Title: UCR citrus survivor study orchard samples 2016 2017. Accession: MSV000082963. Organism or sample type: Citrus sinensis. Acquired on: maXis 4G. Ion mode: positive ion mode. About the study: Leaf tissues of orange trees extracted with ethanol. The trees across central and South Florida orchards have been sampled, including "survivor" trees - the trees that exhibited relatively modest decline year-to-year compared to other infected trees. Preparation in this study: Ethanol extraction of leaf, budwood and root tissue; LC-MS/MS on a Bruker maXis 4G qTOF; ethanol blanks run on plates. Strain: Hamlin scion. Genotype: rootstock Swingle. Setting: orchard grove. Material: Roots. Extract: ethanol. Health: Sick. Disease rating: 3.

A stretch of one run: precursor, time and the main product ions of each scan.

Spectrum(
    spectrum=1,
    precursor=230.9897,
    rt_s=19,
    mz_array=[127.031,142.087,170.074,175.038,176.040,186.107,188.039,215.065,229.083,229.156],
    intensity_array=[39,39,24,28,60,17,18,24,68,100]
)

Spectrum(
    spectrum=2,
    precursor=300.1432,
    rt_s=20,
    mz_array=[93.070,121.064,122.068,127.034,138.090,145.060,175.039,177.009,185.899,300.144],
    intensity_array=[4,100,13,5,11,3,5,5,4,57]
)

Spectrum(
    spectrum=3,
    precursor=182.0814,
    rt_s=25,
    mz_array=[97.968,119.046,123.042,124.048,136.075,141.959,147.051,159.968,165.053,182.082],
    intensity_array=[20,20,41,15,71,17,11,58,69,100]
)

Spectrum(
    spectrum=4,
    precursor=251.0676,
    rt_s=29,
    mz_array=[86.036,151.013,163.101,172.046,195.015,198.995,232.966,241.055,244.955,251.070],
    intensity_array=[7,5,6,7,6,5,6,8,6,100]
)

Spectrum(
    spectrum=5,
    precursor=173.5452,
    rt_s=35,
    mz_array=[110.976,116.040,128.024,137.026,150.014,161.012,162.036,170.889,171.042,172.040],
    intensity_array=[7,9,6,10,11,6,41,7,100,7]
)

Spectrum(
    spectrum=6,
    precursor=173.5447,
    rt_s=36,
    mz_array=[130.034,132.008,139.035,140.023,141.029,150.017,159.005,162.042,170.995,171.041],
    intensity_array=[8,6,8,5,7,13,5,17,5,100]
)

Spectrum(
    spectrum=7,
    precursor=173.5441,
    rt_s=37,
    mz_array=[119.021,132.006,139.036,148.038,150.014,151.031,157.044,159.000,162.036,171.041],
    intensity_array=[14,32,13,28,35,17,24,30,85,100]
)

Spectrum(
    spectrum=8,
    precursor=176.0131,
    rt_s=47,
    mz_array=[133.043,144.969,146.013,147.041,150.010,151.983,156.964,159.990,166.987,176.012],
    intensity_array=[42,46,55,33,100,39,31,67,75,70]
)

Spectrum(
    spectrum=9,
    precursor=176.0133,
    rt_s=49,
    mz_array=[88.950,115.006,116.983,130.972,158.001,158.965,165.039,170.030,170.965,176.011],
    intensity_array=[27,32,27,27,100,28,38,30,31,35]
)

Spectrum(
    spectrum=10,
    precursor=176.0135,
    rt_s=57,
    mz_array=[115.019,124.986,125.002,130.095,138.951,152.962,158.004,158.970,159.116,164.008],
    intensity_array=[32,38,37,48,33,49,100,34,30,37]
)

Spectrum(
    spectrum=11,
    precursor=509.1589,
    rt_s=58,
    mz_array=[117.034,155.069,177.056,183.067,225.075,227.101,251.065,281.079,282.085,299.086],
    intensity_array=[13,13,26,17,40,27,41,100,16,51]
)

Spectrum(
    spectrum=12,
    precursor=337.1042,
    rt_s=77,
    mz_array=[95.015,147.041,188.073,195.066,206.109,210.021,294.912,328.022,330.043,337.104],
    intensity_array=[11,12,13,12,12,19,11,13,10,100]
)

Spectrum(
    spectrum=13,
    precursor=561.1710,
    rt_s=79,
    mz_array=[118.067,132.083,144.082,146.062,147.045,177.053,188.070,189.073,205.095,206.103],
    intensity_array=[7,6,8,8,19,10,98,13,100,14]
)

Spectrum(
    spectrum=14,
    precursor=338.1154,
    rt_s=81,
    mz_array=[105.033,121.102,145.054,147.043,176.067,177.075,208.070,221.133,313.930,317.107],
    intensity_array=[14,14,15,100,36,25,14,16,24,19]
)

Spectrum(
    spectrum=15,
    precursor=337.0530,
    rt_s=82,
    mz_array=[114.052,119.051,147.047,151.042,176.077,187.120,241.980,277.070,294.915,337.053],
    intensity_array=[5,6,30,5,8,6,6,6,5,100]
)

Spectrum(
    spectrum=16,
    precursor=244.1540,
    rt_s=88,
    mz_array=[85.028,117.037,154.993,159.044,175.038,185.077,189.054,211.017,229.084,244.157],
    intensity_array=[65,13,12,16,16,18,100,12,22,78]
)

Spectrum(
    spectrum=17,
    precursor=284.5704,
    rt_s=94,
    mz_array=[112.993,163.037,200.979,219.013,232.056,236.096,263.029,264.055,273.061,274.074],
    intensity_array=[10,100,9,12,15,14,11,27,98,9]
)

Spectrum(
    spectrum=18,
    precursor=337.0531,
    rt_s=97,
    mz_array=[84.080,127.039,215.019,217.020,259.091,276.907,304.008,316.112,335.159,337.052],
    intensity_array=[7,7,10,6,10,11,10,8,12,100]
)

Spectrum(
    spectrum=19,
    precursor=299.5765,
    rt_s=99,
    mz_array=[85.027,98.977,124.986,193.050,206.031,219.013,237.029,279.063,280.089,288.076],
    intensity_array=[13,10,8,63,9,9,12,100,7,9]
)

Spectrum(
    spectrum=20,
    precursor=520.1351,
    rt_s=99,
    mz_array=[85.028,193.049,194.053,215.032,331.101,355.103,356.106,411.059,501.158,520.135],
    intensity_array=[6,100,8,7,8,40,7,4,7,80]
)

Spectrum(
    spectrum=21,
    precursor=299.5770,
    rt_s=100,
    mz_array=[133.024,193.049,194.050,229.047,234.990,237.025,266.985,279.064,288.048,297.073],
    intensity_array=[11,96,12,13,13,12,12,100,11,17]
)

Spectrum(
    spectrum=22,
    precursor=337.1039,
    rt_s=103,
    mz_array=[147.039,229.091,259.093,261.165,268.090,287.088,299.109,311.035,335.058,337.107],
    intensity_array=[6,7,10,6,6,8,8,6,10,100]
)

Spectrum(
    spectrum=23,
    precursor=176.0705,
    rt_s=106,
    mz_array=[117.032,119.081,136.071,142.082,145.031,149.134,157.102,158.969,170.045,176.073],
    intensity_array=[16,9,8,10,11,8,9,16,11,100]
)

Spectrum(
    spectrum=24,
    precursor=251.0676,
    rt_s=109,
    mz_array=[104.038,114.969,134.951,184.995,190.053,217.155,229.106,232.090,238.061,251.070],
    intensity_array=[14,14,13,15,14,14,22,14,13,100]
)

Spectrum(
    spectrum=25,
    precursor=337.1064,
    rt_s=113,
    mz_array=[123.111,145.018,147.045,161.059,231.044,255.036,296.053,321.050,329.891,337.102],
    intensity_array=[9,9,16,10,10,10,11,12,10,100]
)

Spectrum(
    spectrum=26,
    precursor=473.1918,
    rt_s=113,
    mz_array=[121.029,148.071,160.076,161.079,191.119,265.072,280.091,442.145,471.155,473.193],
    intensity_array=[27,7,54,8,19,7,8,8,10,100]
)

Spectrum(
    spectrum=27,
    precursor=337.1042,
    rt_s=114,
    mz_array=[162.055,163.031,163.071,185.012,195.027,215.094,295.062,296.057,309.139,337.108],
    intensity_array=[6,8,7,7,10,7,9,15,11,100]
)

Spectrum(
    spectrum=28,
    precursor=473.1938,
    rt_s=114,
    mz_array=[105.020,121.030,145.046,152.072,160.074,191.121,207.063,229.089,442.145,473.190],
    intensity_array=[18,31,21,19,49,27,22,15,19,100]
)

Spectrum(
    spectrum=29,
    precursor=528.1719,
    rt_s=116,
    mz_array=[207.057,222.075,223.084,229.115,245.082,267.101,268.099,415.171,483.153,525.216],
    intensity_array=[25,100,26,19,22,26,22,40,37,20]
)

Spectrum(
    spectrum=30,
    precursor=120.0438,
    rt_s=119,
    mz_array=[78.985,79.985,96.864,96.995,105.023,120.043],
    intensity_array=[18,21,8,27,16,100]
)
